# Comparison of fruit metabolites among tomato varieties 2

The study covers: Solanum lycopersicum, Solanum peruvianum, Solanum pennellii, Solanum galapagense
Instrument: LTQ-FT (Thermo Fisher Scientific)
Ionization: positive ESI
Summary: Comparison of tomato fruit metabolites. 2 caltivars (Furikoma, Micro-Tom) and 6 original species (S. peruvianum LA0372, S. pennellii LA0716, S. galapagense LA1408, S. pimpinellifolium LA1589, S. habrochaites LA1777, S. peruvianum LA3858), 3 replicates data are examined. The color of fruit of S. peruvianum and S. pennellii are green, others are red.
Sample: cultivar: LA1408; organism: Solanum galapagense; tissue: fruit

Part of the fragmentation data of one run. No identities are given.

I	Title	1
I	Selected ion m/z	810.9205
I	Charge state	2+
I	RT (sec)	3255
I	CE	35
peak_mz|Height
308.2913|4
666.0190|25
666.9108|4
679.7991|45
680.4807|44
722.6085|26
723.4595|6
727.6361|10
736.2966|100
736.9625|90
788.0668|30
788.9250|7
792.6812|9
793.4247|12
801.6468|8
994.3776|4
1065.4099|14
1066.4695|7
1164.4944|28
1165.5178|18
1221.5409|14
1222.5054|10
END

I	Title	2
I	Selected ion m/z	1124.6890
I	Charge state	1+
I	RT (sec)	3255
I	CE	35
peak_mz|Height
864.4254|2
994.6116|3
995.6650|8
1038.6826|4
1065.8035|44
1066.6201|100
1067.5791|4
1096.6194|5
1105.5959|7
1106.6162|29
END

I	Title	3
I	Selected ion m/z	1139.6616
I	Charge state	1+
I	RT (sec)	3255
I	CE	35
peak_mz|Height
1010.4929|4
1053.6516|3
1081.5681|100
1082.5591|3
1111.6318|3
1121.6177|38
END

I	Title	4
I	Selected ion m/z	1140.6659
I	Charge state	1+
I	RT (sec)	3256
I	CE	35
peak_mz|Height
1011.5527|3
1054.6230|3
1081.5914|15
1082.5812|100
1112.7081|2
1121.9946|14
1122.6228|33
END

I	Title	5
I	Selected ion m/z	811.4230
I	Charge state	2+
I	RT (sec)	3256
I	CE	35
peak_mz|Height
308.3101|3
666.4365|13
679.8312|7
680.4606|49
681.4490|3
723.0140|13
723.8367|2
728.4584|3
736.7458|100
737.4438|33
788.5356|19
793.7466|7
794.4310|4
801.9246|3
995.4472|3
1065.3907|5
1066.4756|7
1164.5773|8
1165.5007|16
1166.5380|5
1221.5043|3
1222.5580|9
END

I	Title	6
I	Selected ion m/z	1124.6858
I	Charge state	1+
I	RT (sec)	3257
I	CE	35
peak_mz|Height
864.4492|2
995.6266|7
1038.6240|4
1065.6583|12
1066.5745|100
1067.6832|3
1096.6243|4
1105.8361|3
1106.6106|22
END

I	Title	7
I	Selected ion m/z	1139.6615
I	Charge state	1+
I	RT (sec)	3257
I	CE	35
peak_mz|Height
1010.5466|4
1053.6025|3
1081.5492|100
1082.7029|3
1111.5828|3
1121.5679|38
END

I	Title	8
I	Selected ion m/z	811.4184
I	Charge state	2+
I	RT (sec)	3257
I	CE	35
peak_mz|Height
666.1918|13
666.9570|3
680.2216|50
680.9333|21
722.7763|16
723.4921|5
727.7924|3
728.4653|5
736.7721|100
737.4556|46
780.5562|4
788.5007|29
793.5672|13
802.1318|6
995.5590|5
1066.5222|6
1164.4841|12
1165.5061|20
1166.4934|6
1221.8195|5
1222.6638|8
1223.6385|4
END

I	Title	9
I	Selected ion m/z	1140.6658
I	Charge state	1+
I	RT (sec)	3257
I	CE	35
peak_mz|Height
1010.4617|3
1011.5128|5
1054.6096|2
1081.5217|65
1082.5563|100
1083.6165|2
1112.6234|3
1121.5652|23
1122.5679|39
END

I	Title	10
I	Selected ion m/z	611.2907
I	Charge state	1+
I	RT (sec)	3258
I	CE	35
peak_mz|Height
195.0647|13
196.0813|10
236.1300|7
365.1979|6
366.2430|9
367.2778|12
368.2350|7
369.2730|8
370.2335|7
397.2164|34
398.2231|64
399.3082|82
436.3027|6
437.2242|8
438.2563|11
448.2066|21
449.2110|65
450.3029|100
578.5181|5
579.2524|44
593.2272|5
594.3098|6
END

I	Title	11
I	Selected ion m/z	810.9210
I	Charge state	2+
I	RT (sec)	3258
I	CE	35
peak_mz|Height
308.2238|2
665.7994|9
666.4239|7
680.0816|54
680.9155|3
722.3522|6
723.0118|10
727.6110|5
736.5690|100
737.3944|11
788.0566|20
788.9703|4
792.7557|3
793.6280|7
801.5746|3
994.5380|4
1065.4458|8
1066.5776|5
1164.5746|16
1165.5190|9
1221.4866|6
1222.4998|4
END

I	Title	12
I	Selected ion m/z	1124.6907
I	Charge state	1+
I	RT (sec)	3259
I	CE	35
peak_mz|Height
864.5530|2
994.5868|2
995.5828|6
1038.6168|4
1065.5959|16
1066.5956|100
1067.5272|4
1096.6923|3
1105.9639|6
1106.6614|19
END

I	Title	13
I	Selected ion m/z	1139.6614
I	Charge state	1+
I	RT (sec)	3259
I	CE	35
peak_mz|Height
1010.5063|4
1053.6003|3
1081.5220|100
1082.4940|3
1111.6248|2
1121.5848|38
END

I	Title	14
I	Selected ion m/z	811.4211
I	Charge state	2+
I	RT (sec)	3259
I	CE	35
peak_mz|Height
666.2512|10
667.0411|3
680.3715|52
681.3336|3
722.8161|12
723.4684|3
728.0435|3
736.9538|100
737.8827|4
788.6982|20
793.6771|6
802.1274|5
994.3101|3
995.4682|5
1065.4396|4
1066.4119|4
1164.4636|7
1165.5383|16
1166.4818|6
1221.6302|4
1222.5613|6
1223.5001|3
END

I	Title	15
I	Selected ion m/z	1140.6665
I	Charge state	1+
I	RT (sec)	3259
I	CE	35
peak_mz|Height
1010.4670|4
1011.5653|4
1053.4971|2
1054.5536|3
1081.6057|87
1082.5820|100
1083.5946|2
1111.5190|2
1112.6532|3
1121.6077|33
1122.5947|42
END

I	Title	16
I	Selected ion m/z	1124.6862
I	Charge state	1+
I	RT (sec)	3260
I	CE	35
peak_mz|Height
994.4973|3
995.5896|8
1038.7102|4
1065.7581|31
1066.6554|100
1067.6671|4
1096.6077|4
1105.8354|5
1106.6492|25
END

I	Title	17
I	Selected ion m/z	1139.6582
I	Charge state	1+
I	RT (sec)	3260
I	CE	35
peak_mz|Height
1010.6230|4
1053.4990|3
1081.5588|100
1082.6895|3
1111.5482|3
1121.5833|38
END

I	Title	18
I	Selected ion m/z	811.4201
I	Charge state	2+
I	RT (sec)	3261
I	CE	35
peak_mz|Height
308.1757|2
439.2617|2
666.2392|11
680.2824|41
681.1254|10
722.7766|9
723.4860|5
728.3405|8
736.9258|100
738.0443|3
788.4931|17
793.6193|5
794.4897|4
995.2532|3
1065.4479|3
1066.4119|8
1164.6011|9
1165.4734|16
1166.5073|7
1222.6270|6
1223.5146|3
END

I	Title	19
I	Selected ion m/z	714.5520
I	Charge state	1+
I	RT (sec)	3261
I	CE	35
peak_mz|Height
535.2735|2
548.8660|3
573.4464|100
696.1926|7
END

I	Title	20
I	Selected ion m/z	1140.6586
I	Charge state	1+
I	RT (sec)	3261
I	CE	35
peak_mz|Height
1011.5946|3
1054.6724|4
1081.5011|33
1082.5377|100
1083.6504|2
1112.6353|2
1121.5891|11
1122.5702|43
END

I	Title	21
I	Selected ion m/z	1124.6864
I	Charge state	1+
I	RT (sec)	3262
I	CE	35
peak_mz|Height
995.5690|6
1038.6782|3
1065.7323|19
1066.6150|100
1067.5938|4
1096.5195|4
1106.0615|6
1106.6826|22
END

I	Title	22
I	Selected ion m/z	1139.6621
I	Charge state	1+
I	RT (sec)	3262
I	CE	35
peak_mz|Height
1010.5522|4
1053.5977|2
1081.5737|100
1082.5164|3
1111.5531|2
1121.6057|38
END

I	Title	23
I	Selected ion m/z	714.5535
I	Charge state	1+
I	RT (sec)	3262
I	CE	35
peak_mz|Height
497.9330|3
534.4210|3
548.9023|2
573.3926|100
696.4028|12
704.7017|3
END

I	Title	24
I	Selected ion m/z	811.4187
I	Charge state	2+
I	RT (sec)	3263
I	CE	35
peak_mz|Height
666.2165|16
666.9529|4
671.5538|4
679.7780|6
680.4462|61
722.7713|11
723.5596|7
736.7718|100
737.4818|34
788.3850|21
789.0411|5
793.2798|5
794.0440|7
802.1632|6
995.4703|4
1065.3870|4
1066.4603|9
1164.4924|8
1165.4651|20
1166.4314|6
1221.4634|4
1222.5753|7
END

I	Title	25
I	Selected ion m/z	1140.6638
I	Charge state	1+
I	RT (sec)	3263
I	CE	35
peak_mz|Height
1011.5607|4
1054.6003|4
1081.5126|49
1082.5520|100
1083.5765|3
1112.6326|3
1121.5857|16
1122.5918|43
END

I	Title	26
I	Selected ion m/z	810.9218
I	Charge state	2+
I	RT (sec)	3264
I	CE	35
peak_mz|Height
308.2882|2
666.1463|12
679.7966|27
680.4509|25
722.6176|12
727.6948|5
736.6063|100
788.0875|23
793.1844|8
794.0919|2
801.6083|3
994.4211|4
1065.3701|7
1066.5187|4
1164.5417|16
1165.4971|8
1166.6628|2
1221.4741|9
1222.4764|4
END

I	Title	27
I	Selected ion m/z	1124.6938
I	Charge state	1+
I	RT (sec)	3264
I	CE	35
peak_mz|Height
994.5935|3
995.6387|7
1038.6284|4
1065.5730|35
1066.5719|100
1067.5808|4
1096.6915|3
1105.7712|9
1106.6292|22
END

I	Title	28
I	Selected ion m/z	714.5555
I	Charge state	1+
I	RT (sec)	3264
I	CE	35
peak_mz|Height
512.1398|3
534.1475|6
573.3932|100
668.6522|3
696.3794|25
END

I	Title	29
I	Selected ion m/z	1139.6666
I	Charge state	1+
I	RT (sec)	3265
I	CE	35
peak_mz|Height
1010.4343|4
1053.5629|3
1081.5072|100
1082.5583|3
1111.5718|3
1121.6024|38
END

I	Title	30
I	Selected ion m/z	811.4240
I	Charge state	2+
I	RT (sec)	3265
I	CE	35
peak_mz|Height
308.2422|4
666.2427|9
666.9991|6
680.3862|68
722.9747|16
727.7138|4
728.4296|5
736.7761|100
737.4905|41
788.5612|23
793.7026|7
794.3991|4
801.9543|5
994.4727|3
995.4142|3
1065.4167|5
1066.4053|8
1164.4659|7
1165.5205|22
1166.5277|6
1221.5284|4
1222.5206|9
END

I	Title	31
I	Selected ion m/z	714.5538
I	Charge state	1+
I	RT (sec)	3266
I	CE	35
peak_mz|Height
534.2623|3
573.3893|100
696.4291|19
END

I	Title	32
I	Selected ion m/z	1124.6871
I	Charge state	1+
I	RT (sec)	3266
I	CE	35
peak_mz|Height
864.4758|2
994.7250|2
995.6168|6
1038.6097|4
1065.7628|35
1066.6389|100
1067.5779|4
1096.6401|4
1105.5902|5
1106.6497|26
END

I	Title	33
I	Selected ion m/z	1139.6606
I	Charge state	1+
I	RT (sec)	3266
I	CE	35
peak_mz|Height
1010.5220|3
1053.5566|3
1081.5472|100
1082.5520|3
1111.5957|3
1121.5887|36
1122.6780|2
END

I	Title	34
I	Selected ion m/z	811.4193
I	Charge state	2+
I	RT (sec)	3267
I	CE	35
peak_mz|Height
665.9916|5
666.5942|10
680.2211|47
680.9428|13
722.9979|14
728.2139|6
736.7598|100
737.4521|29
788.4048|16
789.0585|6
793.2274|5
793.9335|9
802.1877|5
1065.4956|4
1066.4961|6
1067.5610|3
1164.5061|9
1165.5398|18
1166.6263|7
1221.5114|3
1222.4868|8
1223.4774|3
END

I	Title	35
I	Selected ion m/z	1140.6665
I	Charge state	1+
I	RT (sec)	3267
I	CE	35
peak_mz|Height
1010.4633|3
1011.6113|4
1054.6028|3
1081.5698|59
1082.6069|100
1112.5388|3
1121.6708|22
1122.5753|41
END

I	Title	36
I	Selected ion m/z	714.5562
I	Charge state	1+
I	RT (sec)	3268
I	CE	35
peak_mz|Height
534.4557|10
552.2645|6
573.4410|100
696.2509|37
697.2964|3
END

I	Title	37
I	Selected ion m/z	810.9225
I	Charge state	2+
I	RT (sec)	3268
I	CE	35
peak_mz|Height
308.2702|5
456.2444|3
666.0550|20
680.0768|74
680.9119|9
722.3725|12
723.0787|10
727.5665|5
736.3218|100
737.0228|71
788.0737|22
793.3709|14
801.5046|3
994.3161|6
995.4668|4
1065.4980|11
1066.3799|5
1164.4943|23
1165.5242|13
1166.4742|4
1221.4276|10
1222.4974|7
END

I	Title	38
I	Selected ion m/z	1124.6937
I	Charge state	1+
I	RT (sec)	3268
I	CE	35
peak_mz|Height
864.5634|2
995.5667|7
1038.6198|5
1065.7235|23
1066.6084|100
1067.6351|3
1096.6267|3
1105.8521|4
1106.6666|26
END

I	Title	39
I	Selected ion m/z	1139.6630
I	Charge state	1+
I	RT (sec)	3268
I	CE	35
peak_mz|Height
1010.4702|5
1053.6338|3
1081.5134|100
1082.6260|3
1111.5107|3
1121.5632|38
END

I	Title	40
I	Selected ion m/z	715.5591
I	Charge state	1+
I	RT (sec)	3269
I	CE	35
peak_mz|Height
317.3506|2
459.3432|3
492.7128|2
493.5850|3
517.5344|6
534.2819|3
535.3549|9
550.1937|2
553.0344|8
573.0535|3
574.4512|100
640.8519|2
668.5494|3
697.1923|53
697.8589|11
END

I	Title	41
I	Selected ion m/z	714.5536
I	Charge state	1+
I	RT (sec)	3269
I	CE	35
peak_mz|Height
379.3012|2
498.6919|3
516.8743|3
534.2308|9
573.5187|100
668.0237|3
696.3135|55
END

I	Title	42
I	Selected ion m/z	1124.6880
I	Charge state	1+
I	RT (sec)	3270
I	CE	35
peak_mz|Height
995.5725|6
1038.6300|3
1066.4969|100
1067.6296|4
1096.5864|4
1106.5767|25
END

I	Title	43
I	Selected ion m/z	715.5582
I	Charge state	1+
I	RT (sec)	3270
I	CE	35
peak_mz|Height
394.3039|2
460.6927|3
534.2698|3
535.2745|8
553.1660|4
573.3304|15
574.4478|100
641.0034|2
668.8699|3
696.5977|3
697.2857|42
698.3585|3
END

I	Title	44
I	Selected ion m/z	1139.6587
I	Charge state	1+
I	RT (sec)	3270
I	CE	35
peak_mz|Height
1010.5509|3
1053.6509|3
1081.5472|100
1082.6832|3
1111.6223|3
1121.5785|36
END

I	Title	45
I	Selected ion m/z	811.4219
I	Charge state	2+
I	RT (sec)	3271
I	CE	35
peak_mz|Height
666.3010|12
680.2317|42
680.9619|11
722.7916|10
723.5876|4
728.1846|5
736.9293|100
737.9138|6
788.2966|13
788.9157|6
793.7064|9
802.1824|3
994.3989|3
995.4698|2
1065.4269|4
1066.5131|7
1164.5370|8
1165.4866|16
1166.5214|4
1221.5894|3
1222.4771|6
1223.6255|2
END

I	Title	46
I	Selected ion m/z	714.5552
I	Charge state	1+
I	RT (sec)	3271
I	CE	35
peak_mz|Height
516.6049|4
534.3338|14
573.4885|100
692.0563|2
696.4423|57
END

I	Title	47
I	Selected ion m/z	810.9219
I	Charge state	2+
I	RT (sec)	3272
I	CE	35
peak_mz|Height
308.2518|4
665.8183|18
666.4468|8
671.1722|4
679.8043|39
680.4645|46
722.5704|19
723.4029|4
727.5593|5
736.3531|100
737.0174|65
788.0933|30
788.8981|4
793.2316|12
801.7487|8
994.4891|8
1065.5233|10
1066.5521|5
1164.5464|26
1165.5333|14
1221.4995|13
1222.4875|8
END

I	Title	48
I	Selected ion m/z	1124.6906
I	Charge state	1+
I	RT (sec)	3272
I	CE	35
peak_mz|Height
864.5411|3
994.7004|2
995.6285|8
1038.6211|3
1065.8102|33
1066.6216|100
1067.5890|4
1096.5845|5
1105.9115|7
1106.6494|28
END

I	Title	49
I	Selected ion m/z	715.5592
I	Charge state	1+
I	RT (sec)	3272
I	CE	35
peak_mz|Height
317.2662|2
380.1133|2
518.7352|2
534.4031|3
535.3240|7
549.6489|3
552.5391|3
573.4071|19
574.4147|100
633.9277|3
696.6664|15
697.4602|51
END

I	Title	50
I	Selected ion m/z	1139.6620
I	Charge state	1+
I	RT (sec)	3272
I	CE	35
peak_mz|Height
1010.5208|4
1053.5966|3
1081.5961|100
1082.4783|3
1111.5842|2
1121.5311|39
END

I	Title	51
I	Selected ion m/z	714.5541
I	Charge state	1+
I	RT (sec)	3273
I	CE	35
peak_mz|Height
497.4305|2
534.2280|19
551.9277|3
573.4107|100
655.4335|2
671.6555|3
696.3565|72
END

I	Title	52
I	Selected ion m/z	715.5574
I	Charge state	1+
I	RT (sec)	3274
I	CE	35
peak_mz|Height
476.4208|3
517.4938|4
532.7582|2
534.8430|7
535.4941|5
573.4254|14
574.3974|100
575.4281|2
589.9019|3
669.4196|3
696.7200|9
697.4046|63
698.3329|3
END

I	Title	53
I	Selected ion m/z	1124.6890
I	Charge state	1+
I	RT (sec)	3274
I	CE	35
peak_mz|Height
995.5275|8
1038.6497|4
1065.7008|16
1066.6082|100
1067.6355|4
1096.7026|3
1105.9600|4
1106.6257|24
END

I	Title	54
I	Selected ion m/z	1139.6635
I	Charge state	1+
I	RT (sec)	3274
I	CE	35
peak_mz|Height
1010.5499|4
1053.5106|4
1081.5773|100
1082.6343|3
1111.5684|3
1121.5732|40
END

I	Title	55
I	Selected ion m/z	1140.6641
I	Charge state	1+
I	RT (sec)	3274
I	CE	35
peak_mz|Height
1011.5337|4
1054.6450|3
1081.5708|48
1082.5728|100
1112.6324|3
1121.6421|21
1122.5706|39
END

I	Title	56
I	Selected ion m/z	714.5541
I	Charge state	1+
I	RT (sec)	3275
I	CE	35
peak_mz|Height
534.4150|18
540.6331|3
551.9833|6
573.4293|100
575.4226|2
696.4312|94
END

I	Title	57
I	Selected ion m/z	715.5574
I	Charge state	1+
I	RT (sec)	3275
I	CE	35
peak_mz|Height
355.1488|2
534.6751|8
535.5267|7
550.8378|4
551.6280|3
553.0386|6
573.4380|15
574.4109|100
624.1830|2
679.2797|3
697.2012|77
END

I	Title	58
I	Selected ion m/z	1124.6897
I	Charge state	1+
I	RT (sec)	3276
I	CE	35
peak_mz|Height
994.5166|3
995.6276|8
1038.6211|4
1065.7219|32
1066.6248|100
1067.5280|3
1096.7073|4
1106.0596|13
1106.6781|20
END

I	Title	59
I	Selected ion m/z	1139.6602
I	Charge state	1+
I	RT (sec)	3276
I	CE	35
peak_mz|Height
1010.5146|3
1053.5583|4
1081.5393|100
1082.5697|3
1111.5605|3
1121.5393|37
END

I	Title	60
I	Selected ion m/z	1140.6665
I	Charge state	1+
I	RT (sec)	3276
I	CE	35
peak_mz|Height
1010.5242|3
1011.5178|4
1054.6023|3
1081.6210|61
1082.5760|100
1111.6099|2
1112.5753|2
1121.6216|23
1122.5785|41
END
